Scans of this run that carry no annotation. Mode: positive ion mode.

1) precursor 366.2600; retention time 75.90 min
220.0930 10.4
222.2697 10.0
225.2757 21.3
248.3112 20.5
254.2722 20.9
258.9610 23.3
278.2426 16.9
279.3353 16.6
281.2065 13.7
284.3568 14.4
288.1752 11.5
291.2265 16.3
306.3749 100.0
307.2939 38.7
309.3838 40.3
310.3618 21.0
322.3061 40.2
325.3934 15.2
330.7290 57.2
337.7000 17.2

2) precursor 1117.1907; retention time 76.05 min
343.2807 8.0
546.7297 7.7
599.8217 7.4
768.9163 7.7
778.0283 8.0
795.7032 7.3
867.0853 10.0
922.8344 11.7
991.3434 9.6
999.4048 7.8
1019.8162 8.1
1034.5160 10.0
1038.3822 9.4
1039.5083 11.3
1053.4254 7.1
1057.2794 13.7
1060.4396 8.3
1062.3573 8.6
1064.2789 10.6
1071.2319 11.1
1080.3423 15.8
1081.3965 20.7
1087.7540 9.5
1089.4424 9.7
1099.3613 100.0
1100.3043 15.1
1104.4301 15.3
1107.4542 7.6

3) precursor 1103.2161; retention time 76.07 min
603.7598 14.0
610.5919 12.2
613.2001 9.2
618.9205 13.6
649.6398 12.1
698.8506 10.4
715.7931 22.3
744.9181 9.4
748.6809 9.0
754.7416 9.2
782.8232 29.7
804.8102 18.6
850.7806 16.5
903.0385 10.2
935.4089 12.7
944.5441 16.5
1043.5210 42.6
1044.4293 20.8
1045.6219 14.7
1047.3003 15.0
1051.5015 12.5
1059.5701 13.7
1061.9221 17.2
1065.6688 11.7
1067.4150 62.5
1075.6948 13.6
1085.4082 100.0
1086.5322 34.9

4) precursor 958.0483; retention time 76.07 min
97.1007 3.0
99.1274 2.1
109.1008 4.0
126.0562 2.4
140.1434 4.2
164.0472 1.7
169.1704 2.8
171.0112 2.2
174.8703 2.3
260.0745 1.9
292.1135 2.4
300.3269 3.2
356.3864 4.2
580.0599 2.1
650.7200 5.0
672.5175 2.6
804.3511 2.3
888.5286 2.0
941.0489 5.7
942.9996 2.5
958.0490 100.0

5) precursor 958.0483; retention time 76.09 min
211.2073 1.5
412.6718 1.3
562.6729 1.4
604.8405 1.6
618.8564 2.3
620.0090 1.5
631.9623 1.9
651.0321 1.8
659.8234 2.1
716.0801 1.9
773.1958 1.5
807.2904 1.6
861.6932 1.4
866.9417 3.1
871.2966 1.7
873.9008 2.2
879.0439 1.6
899.1332 9.2
900.3915 2.3
901.1646 3.9
915.0521 2.7
916.4159 1.5
923.0599 1.8
924.3164 8.3
925.2762 1.4
941.1414 39.5
942.2605 100.0
951.4697 2.5

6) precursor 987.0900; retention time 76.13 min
225.2411 3.6
267.3036 1.3
337.1906 1.5
379.6559 1.3
409.1752 1.2
621.8419 1.6
675.0470 1.2
746.8521 1.9
801.0170 1.7
854.6320 1.5
902.0085 2.6
902.7166 1.2
926.4940 2.4
927.3550 4.9
928.3240 3.0
929.1957 3.5
931.3550 1.6
942.4968 4.7
943.5239 1.3
945.8228 1.5
950.5245 2.7
951.5148 3.5
952.3241 4.2
957.2695 1.6
968.6454 10.2
969.5658 45.8
970.3010 100.0
970.9780 3.5

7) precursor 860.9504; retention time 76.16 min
184.0729 0.6
272.2945 0.8
282.3154 2.6
296.3310 5.9
300.3259 25.6
324.3617 0.5
328.3571 1.9
338.3774 1.8
352.3934 3.5
356.3885 14.8
842.9414 4.0
860.9507 100.0

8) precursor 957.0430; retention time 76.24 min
593.5198 2.8
644.9220 3.6
699.5540 3.0
701.0016 3.4
730.0160 3.8
731.0507 3.4
796.4326 3.3
813.9690 2.8
817.0682 2.8
838.2711 2.8
839.1526 3.2
841.8451 3.6
855.1008 2.8
859.3219 6.4
884.2759 3.8
897.0486 5.5
899.2621 7.6
900.1926 3.4
912.8253 4.2
915.4503 5.5
921.1541 5.5
922.3942 16.9
925.3612 2.9
926.3214 4.4
929.6044 3.3
939.1842 81.1
940.2681 100.0
941.1906 4.0

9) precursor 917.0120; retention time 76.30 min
356.6844 2.6
576.9209 3.3
579.2041 3.0
608.8574 2.9
620.9199 2.9
635.6351 2.9
649.0620 2.9
650.7220 2.9
746.8163 2.9
754.7787 2.6
771.9724 2.6
773.5543 2.7
798.9282 2.9
829.0671 2.6
830.0116 8.6
831.1344 5.0
832.4611 5.1
857.1329 5.2
858.8542 9.3
861.2711 3.5
871.9006 2.9
873.5592 3.7
881.6118 4.8
882.3817 3.6
884.3715 2.9
887.1088 3.0
899.1248 56.6
900.2621 100.0

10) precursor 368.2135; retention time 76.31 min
188.7976 21.1
222.1643 15.1
247.2411 25.8
269.3286 34.9
292.3515 25.9
310.3371 100.0
311.2562 30.8
323.6974 18.9
338.3834 34.7
340.3859 28.1
341.3005 24.2

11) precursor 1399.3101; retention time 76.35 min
409.6558 3.3
415.4727 3.6
477.5814 2.6
517.7620 2.5
545.7450 4.4
599.7306 3.8
613.8630 2.6
653.8536 2.9
667.9245 2.4
679.9485 2.9
681.9192 2.5
756.1825 3.5
804.0366 2.8
886.0380 3.5
960.1974 3.4
986.1519 3.7
1090.5320 2.3
1096.4095 2.8
1104.3467 2.5
1146.1835 2.3
1158.4207 4.0
1226.4688 2.8
1232.3064 2.9
1258.3918 2.8
1272.5319 2.5
1300.8435 3.7
1380.6418 3.8
1382.5891 100.0

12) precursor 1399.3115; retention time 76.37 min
409.8199 4.3
450.0159 5.8
478.5765 4.7
518.0250 3.5
529.7784 3.9
636.8706 4.0
688.4550 4.4
806.7614 4.3
933.6316 3.9
963.0247 4.8
966.1293 4.3
988.1794 6.6
1024.5212 4.2
1035.0879 3.4
1092.3552 3.8
1124.3098 7.6
1174.5558 4.1
1190.1179 3.3
1194.4355 4.2
1256.8262 3.8
1260.8765 5.2
1294.2781 3.9
1304.4828 5.4
1343.7101 7.4
1374.1869 4.7
1383.4103 12.3
1384.6792 100.0
1385.8832 5.2

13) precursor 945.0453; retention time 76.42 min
267.3266 1.0
409.6674 1.1
600.4163 2.4
605.8350 2.2
622.9589 2.1
633.3165 1.0
662.0773 1.2
733.9843 1.1
782.0649 1.1
783.1182 2.4
783.9048 1.4
798.8892 1.0
826.8206 1.8
862.8777 1.1
867.6415 1.5
882.4940 1.6
884.4414 2.4
885.2302 3.4
886.9500 4.9
887.9772 1.5
909.3175 2.1
910.2740 5.0
917.3634 1.3
927.1732 28.0
928.2496 100.0
929.1835 1.0

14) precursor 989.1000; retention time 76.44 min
197.2435 1.4
579.8466 1.4
595.7694 1.5
624.9613 1.6
648.6083 1.8
718.1111 1.4
782.7928 1.5
826.0378 2.1
838.9050 1.4
859.1991 1.8
871.3213 2.6
887.2150 2.1
903.8787 2.1
911.8801 1.9
926.8435 2.0
928.4824 4.3
929.3063 5.6
929.9873 2.8
931.2262 3.8
941.2708 1.4
946.0354 5.0
950.9291 2.2
954.1863 3.9
958.5956 2.0
959.8273 2.4
970.3145 12.2
971.4291 44.5
972.2913 100.0

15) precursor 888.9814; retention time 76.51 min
97.1010 1.2
184.0732 1.2
254.2848 2.4
268.2997 6.5
272.2946 21.9
282.3153 8.9
296.3309 22.4
300.3259 68.2
310.3465 10.4
324.3622 19.5
328.3571 62.3
338.3780 16.5
352.3935 29.4
356.3885 100.0
384.4204 3.4
576.6465 1.1
870.9727 20.2
888.9822 82.1

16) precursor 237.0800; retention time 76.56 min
116.9681 37.4
134.9786 4.3
152.9891 1.4
195.0360 100.0
237.0830 12.1

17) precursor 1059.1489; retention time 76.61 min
622.9135 1.9
747.1638 1.3
794.8994 1.2
821.0378 1.0
870.2181 1.3
897.0062 1.0
921.0964 1.2
974.2675 1.8
985.1646 1.0
999.9384 2.0
1006.6658 1.8
1012.3845 2.1
1013.2819 1.2
1024.4050 7.3
1041.2357 11.0
1042.4258 100.0
1043.2163 6.2
1050.2446 1.8

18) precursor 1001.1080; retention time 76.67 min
112.0983 5.5
130.9999 5.6
146.9241 6.0
184.0735 13.4
242.8457 5.2
257.9574 6.0
313.6675 5.8
412.3936 5.9
457.0216 4.6
464.6843 6.1
539.3390 6.5
596.3947 5.7
617.9020 6.2
621.6970 7.7
648.9583 6.0
660.5300 8.1
1001.1011 100.0

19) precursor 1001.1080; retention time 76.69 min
342.2192 8.3
424.2502 7.2
594.9568 5.1
603.7721 5.3
713.1914 8.4
760.4492 6.8
763.1770 7.3
789.4626 5.3
818.1765 7.0
831.2811 6.3
851.2777 10.8
898.8086 6.6
903.0677 10.8
913.4388 7.0
941.2406 16.4
942.1835 29.3
943.1078 20.0
943.9294 6.2
955.5789 16.2
958.1743 5.9
965.2798 11.0
966.4562 15.8
969.3700 7.6
971.2118 15.9
973.3945 5.5
983.1754 98.2
984.1486 100.0
985.0040 5.6

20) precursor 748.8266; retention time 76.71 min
92.9153 1.1
95.0852 1.2
120.9661 1.2
144.1677 1.0
164.0085 2.0
184.0730 39.6
185.0768 3.9
275.8117 1.2
282.3145 1.6
296.3360 1.0
300.3257 100.0
328.3569 6.1
338.3776 52.0
342.3745 1.1
492.5504 2.7
539.6605 1.2
618.6826 1.3
660.7366 3.2
705.4789 2.8
730.6251 1.3
730.8104 2.1
748.8295 24.9

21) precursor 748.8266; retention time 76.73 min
184.2233 14.7
301.2383 30.7
386.3779 7.2
408.7120 13.4
426.6839 11.5
450.7606 10.3
468.7523 10.2
492.8156 25.1
510.8004 25.1
552.8665 8.0
563.8627 7.7
576.9875 8.4
594.8860 32.1
605.8491 9.4
607.8170 28.3
618.8948 15.1
625.8034 8.6
629.1893 6.2
660.9510 27.6
688.1226 7.4
689.2156 22.6
690.7102 26.3
704.9963 17.5
705.7434 48.6
706.7845 17.4
712.8647 12.5
730.8687 100.0
731.8569 59.3

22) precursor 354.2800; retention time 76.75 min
103.1202 100.0
173.9428 1.4
175.1869 72.1
267.2432 1.8
294.3007 4.6
296.3108 1.7
337.3803 41.8

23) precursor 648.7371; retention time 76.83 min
630.7808 100.0
631.7479 93.5

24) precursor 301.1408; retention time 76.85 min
132.0154 23.9
145.1635 24.5
217.0493 28.6
218.2535 24.6
241.2344 100.0
242.2150 50.9
244.2836 61.4
245.1923 40.0
258.2918 51.1
259.2544 73.5
263.8963 23.1
265.2382 20.2
269.3307 27.1
284.3299 99.3

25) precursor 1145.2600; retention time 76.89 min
518.0752 10.3
527.4390 10.0
612.7747 11.8
658.7919 9.0
679.5730 11.0
772.0583 13.6
855.2389 13.7
891.9344 19.5
892.8531 30.7
893.9121 29.7
904.2239 9.1
911.8749 10.4
921.2728 9.3
999.9908 14.0
1063.2345 9.0
1065.2444 12.5
1069.6100 10.9
1085.4299 20.3
1086.1986 19.1
1086.9688 10.1
1089.0724 11.2
1089.7062 16.9
1090.3553 11.2
1101.3257 21.3
1109.7064 18.1
1113.2893 22.3
1127.7306 100.0
1128.7506 21.0

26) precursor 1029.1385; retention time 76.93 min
691.1502 11.3
701.6150 9.2
717.7389 8.8
737.6897 6.8
777.1322 7.8
791.1163 5.8
798.9413 8.3
810.8146 8.1
845.6962 11.2
846.6230 8.8
903.1333 6.1
908.3036 8.6
917.8751 6.9
944.1594 7.7
944.8450 9.4
967.1216 6.3
968.8937 29.7
969.9297 29.5
970.8041 17.3
983.3407 7.7
986.3082 6.4
993.4371 7.9
994.3268 8.7
997.0829 14.7
1010.6478 21.5
1011.6128 65.3
1012.3627 100.0
1020.2872 8.1

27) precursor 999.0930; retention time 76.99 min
95.0858 3.2
97.1016 3.5
106.9203 3.5
148.1301 2.7
156.9102 2.4
184.0733 4.5
230.8118 2.5
230.8699 2.8
231.0268 2.8
248.7872 2.3
358.9497 2.4
368.6511 2.6
404.4248 2.9
413.1768 2.7
488.3068 2.7
538.0139 2.6
579.6295 2.6
662.4160 2.7
941.0698 2.5
967.3137 2.4
999.0954 100.0

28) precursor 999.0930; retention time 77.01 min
457.7507 5.4
567.7523 5.3
593.6609 5.9
744.0542 6.6
746.7592 4.2
772.0264 4.5
800.9791 5.2
815.1191 4.2
836.9192 4.3
901.1720 12.9
911.2037 8.0
914.0845 21.7
914.7966 4.6
937.2794 4.8
939.4308 11.0
940.2705 7.9
941.2681 11.2
942.2355 8.7
954.4988 12.1
955.2898 4.3
956.2781 4.8
963.3899 20.0
964.3270 18.0
967.3385 5.4
971.4562 5.4
981.3097 100.0
982.3591 63.2
991.3824 5.6

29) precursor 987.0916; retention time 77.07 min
97.1013 2.5
111.1170 2.7
125.1316 2.2
133.1597 1.9
146.8838 1.9
200.9862 1.9
245.0230 1.9
401.8607 2.6
459.2711 2.0
547.9069 2.3
647.3289 2.1
674.7477 4.4
808.9676 1.9
961.7901 2.2
969.0796 3.7
987.0906 100.0

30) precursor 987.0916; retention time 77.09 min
225.2620 1.8
265.3090 2.5
675.6884 3.9
687.9380 1.9
755.1383 2.3
830.2983 2.1
867.0648 2.7
894.9225 2.5
898.6570 1.9
901.7974 3.8
923.6398 2.7
925.6555 2.3
926.8201 5.7
928.0089 8.5
929.0880 4.8
939.4359 1.9
941.1218 3.9
943.4486 2.1
944.2559 4.0
948.1174 2.6
951.4160 4.6
952.3306 5.8
960.5908 2.7
968.7693 28.4
969.7222 75.4
970.3547 100.0
971.0803 1.7
974.8225 3.0

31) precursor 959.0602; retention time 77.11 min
97.1013 0.8
234.0631 0.6
240.9074 0.6
360.1244 0.5
361.3026 0.5
412.4075 0.7
574.8699 0.5
601.0842 0.6
646.7210 8.2
647.7277 1.5
650.7290 0.7
941.0457 4.2
942.0489 2.0
959.0604 100.0

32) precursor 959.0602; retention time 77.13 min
607.8169 3.8
646.9337 8.0
647.8997 5.7
840.9313 2.7
855.0630 2.9
874.0691 5.2
874.9750 3.7
883.8826 2.6
899.2180 12.9
900.3191 6.0
901.2056 4.0
924.1307 7.7
940.6084 16.2
941.3589 49.9
942.3336 100.0

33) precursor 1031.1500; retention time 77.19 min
450.1421 5.0
576.8504 4.8
618.8263 5.0
795.1384 4.3
798.0244 4.5
885.9242 5.3
899.7523 9.3
902.2382 6.5
921.2238 4.3
923.7853 4.0
946.8834 9.7
947.6255 5.9
956.8826 4.5
968.8052 3.6
970.0812 4.8
971.1444 23.2
972.0082 15.7
973.6963 10.1
986.5603 6.9
990.0190 4.5
995.4022 13.7
997.5048 4.7
1001.3489 7.5
1013.2080 34.9
1014.3916 100.0
1015.4495 4.2
1022.4875 10.2
1023.8938 6.1

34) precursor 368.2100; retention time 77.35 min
133.1642 31.3
182.1996 17.6
187.1872 20.6
200.2466 28.0
205.2113 17.8
235.2670 28.9
247.0054 19.7
260.3224 20.1
272.1060 19.3
294.1656 29.2
295.2081 36.3
310.3723 100.0
311.7570 48.1
326.3947 37.2
327.2329 26.0
349.4048 41.2

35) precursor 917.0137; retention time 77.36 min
282.3162 1.1
296.3311 2.8
300.3261 12.5
328.3584 1.2
338.3780 2.5
352.3938 5.6
356.3889 23.9
899.0026 3.9
917.0153 100.0

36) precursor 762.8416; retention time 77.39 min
100.1121 2.7
124.9994 1.7
184.0732 77.8
185.0768 14.2
186.0777 5.2
338.3788 3.9
356.3885 100.0
762.8459 14.1

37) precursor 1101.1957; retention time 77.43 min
514.6199 1.4
817.0463 1.2
917.2323 1.0
934.7523 1.3
1015.7692 3.3
1016.6034 1.8
1017.2443 1.1
1040.9874 3.8
1042.3636 5.0
1043.3756 3.9
1048.5406 2.0
1057.2612 1.4
1066.2747 1.1
1071.4922 1.3
1073.7263 1.3
1083.3806 8.4
1084.4695 100.0
1085.5959 3.9

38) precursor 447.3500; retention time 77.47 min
109.1465 1.6
141.9021 1.7
167.2164 1.4
235.1853 8.8
236.2224 2.9
266.7692 1.4
289.3051 100.0
290.2672 1.9
307.3428 40.6
357.3736 1.4
361.3159 1.5
362.1391 2.2
363.0889 1.8
365.4028 1.7
387.3746 11.4
389.4012 11.5
390.2175 2.0
391.4806 3.4
394.4101 2.0
402.4305 1.9
403.6651 3.3
411.2754 6.7
419.6651 1.7
420.8292 2.3
430.6746 25.0
431.2854 38.5
432.1887 1.7
439.1834 1.4

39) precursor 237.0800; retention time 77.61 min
116.9680 37.0
134.9785 4.0
152.9891 1.3
195.0359 100.0
237.0829 11.9

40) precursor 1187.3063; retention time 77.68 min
255.2970 13.4
504.5359 6.8
607.7676 6.7
683.2125 7.4
762.7241 5.0
826.0278 6.1
840.0382 6.0
852.9402 18.5
905.9244 8.4
912.9038 6.4
956.0698 12.0
981.6191 8.0
983.2014 5.3
1004.4961 6.7
1041.3588 10.0
1067.9371 9.7
1096.8724 5.6
1099.7017 14.4
1102.4323 5.9
1124.3304 7.4
1127.3698 7.5
1127.9799 8.6
1129.5342 5.4
1152.7277 10.9
1157.4016 12.1
1169.5756 100.0
1170.5856 18.2
1183.0410 11.3

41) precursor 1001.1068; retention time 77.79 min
494.4956 11.2
636.9794 11.0
685.4531 14.0
686.2517 12.5
785.9164 17.5
795.0452 11.1
815.5448 13.4
817.9340 17.5
838.9305 17.5
843.4492 10.8
883.4958 11.3
885.3353 10.5
888.2679 12.8
898.8428 12.7
913.5449 14.7
915.7688 28.2
916.5494 12.8
928.2152 10.3
938.1404 11.3
941.2141 47.4
941.8994 36.3
943.1625 17.1
955.9054 16.4
959.0710 30.1
971.2900 17.1
982.6398 41.8
983.3650 100.0
984.2335 99.0

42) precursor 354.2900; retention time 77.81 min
103.1060 100.0
175.1308 78.7
295.2507 2.6
296.3253 2.1
337.3706 51.5

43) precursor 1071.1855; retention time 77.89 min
349.0388 7.0
406.2434 5.0
502.7576 7.1
576.7600 4.7
675.0166 6.6
745.9503 6.7
822.1234 5.6
835.9536 5.9
838.2292 4.9
839.6234 5.9
877.0431 4.6
898.1398 5.5
911.2139 5.2
931.8148 4.5
939.7344 6.6
948.0311 8.2
985.1528 7.9
985.9697 6.3
988.5542 6.9
993.7789 5.6
994.6931 8.0
1011.2089 19.0
1029.4194 7.9
1036.6105 12.5
1052.8979 45.3
1053.6111 66.9
1054.4008 100.0
1055.1963 4.6

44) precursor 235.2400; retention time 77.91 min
118.8964 16.8
127.0577 2.2
132.9843 6.2
136.1698 40.4
139.1343 2.7
150.1829 3.3
151.1437 12.4
176.0836 16.0
179.2193 24.5
191.0537 7.1
193.0480 100.0
193.9180 11.6
208.0148 2.2
215.1552 1.8

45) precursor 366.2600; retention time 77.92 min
96.0770 23.3
117.1447 24.9
124.1202 23.9
134.1382 23.3
151.1503 23.5
154.1199 100.0
258.2166 30.1
268.3010 58.7
270.1365 27.0
281.1168 32.4
331.3385 33.1
348.2502 26.8
348.3205 39.9
349.3478 41.7

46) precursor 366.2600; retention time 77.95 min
140.1019 4.3
146.1129 6.0
189.2381 3.8
190.2388 3.5
198.2066 3.5
228.0347 5.5
252.9791 5.4
254.3093 8.9
263.0560 3.7
270.2769 4.6
271.1130 4.4
281.3468 3.2
294.3175 13.0
300.2115 3.4
305.2444 5.3
306.3455 18.8
307.1346 10.6
309.2785 13.3
321.3769 15.4
330.3813 8.1
331.6878 13.7
334.2841 6.2
337.3766 4.5
348.3587 100.0

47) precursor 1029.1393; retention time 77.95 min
99.8652 7.1
101.0588 6.5
106.9162 8.4
184.0736 30.4
212.9416 7.2
242.0668 6.7
269.7177 8.3
340.2184 6.7
453.6817 7.2
480.4681 7.3
571.8265 8.4
598.5532 6.2
605.0151 8.2
914.7436 6.4
1029.1271 100.0

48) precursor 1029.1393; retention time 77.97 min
461.7495 17.2
538.8304 10.8
574.9164 11.4
796.0576 15.3
810.9850 16.1
813.1952 8.7
840.1902 11.1
866.8566 15.4
886.6666 14.8
908.2358 11.6
933.1980 13.4
942.8431 9.1
944.9067 26.1
953.0396 9.8
967.1337 14.5
969.0309 12.7
970.0999 24.9
971.4659 11.3
984.1412 9.0
986.9097 11.2
993.2869 11.1
994.6685 13.5
998.5957 18.9
999.2330 14.2
1001.3162 10.2
1011.2776 100.0
1012.4557 95.0
1020.1542 11.4

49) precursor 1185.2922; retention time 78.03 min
573.9929 9.7
606.7477 5.7
675.0575 8.9
691.9171 6.6
755.8101 10.8
763.6803 8.3
817.0341 9.5
922.2722 6.7
959.0403 12.7
970.9406 6.9
1011.2491 6.5
1065.2794 8.1
1068.3960 9.8
1069.7438 6.7
1087.9594 7.6
1088.8727 5.7
1089.9586 5.7
1100.3667 26.8
1123.7001 7.2
1125.6256 20.9
1126.4523 22.0
1127.6373 29.3
1143.3518 9.4
1150.8228 8.1
1155.0388 8.4
1166.5021 6.3
1167.4960 100.0
1168.4532 18.1

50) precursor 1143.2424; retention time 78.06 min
330.0536 9.4
441.4774 7.1
484.5522 7.0
498.5151 8.7
595.9481 7.7
703.2155 9.1
775.0203 14.5
808.9943 7.4
809.8903 9.2
891.9391 16.0
907.0865 24.1
953.9180 10.2
980.9124 10.7
999.3842 11.4
1004.3240 7.8
1029.9197 9.3
1058.7045 18.2
1074.2548 9.3
1081.3938 12.3
1083.4348 34.7
1092.9106 7.5
1100.2416 8.2
1103.5826 24.7
1106.4202 29.6
1120.7600 9.5
1125.5161 65.9
1126.5365 100.0
1127.6655 11.8

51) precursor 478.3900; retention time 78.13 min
95.0858 1.7
101.9476 1.4
102.1277 9.6
103.1311 2.1
106.9161 2.1
123.1159 2.5
127.9519 1.5
167.9944 1.9
171.7881 1.6
197.9717 1.5
263.9026 4.8
281.9094 1.9
304.9048 14.6
322.9146 29.6
337.2734 2.1
359.8416 4.8
360.8388 28.7
418.8560 22.5
419.8526 100.0
436.8514 1.8
437.8677 3.0

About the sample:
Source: Homo sapiens
Instrument: LTQ Orbitrap Velos
Preparation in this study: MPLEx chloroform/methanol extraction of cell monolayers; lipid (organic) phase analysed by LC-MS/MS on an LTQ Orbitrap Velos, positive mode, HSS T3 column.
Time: 0 h
Material: primary human airway epithelial cells
Treatment: icMERS-CoV infection
Method: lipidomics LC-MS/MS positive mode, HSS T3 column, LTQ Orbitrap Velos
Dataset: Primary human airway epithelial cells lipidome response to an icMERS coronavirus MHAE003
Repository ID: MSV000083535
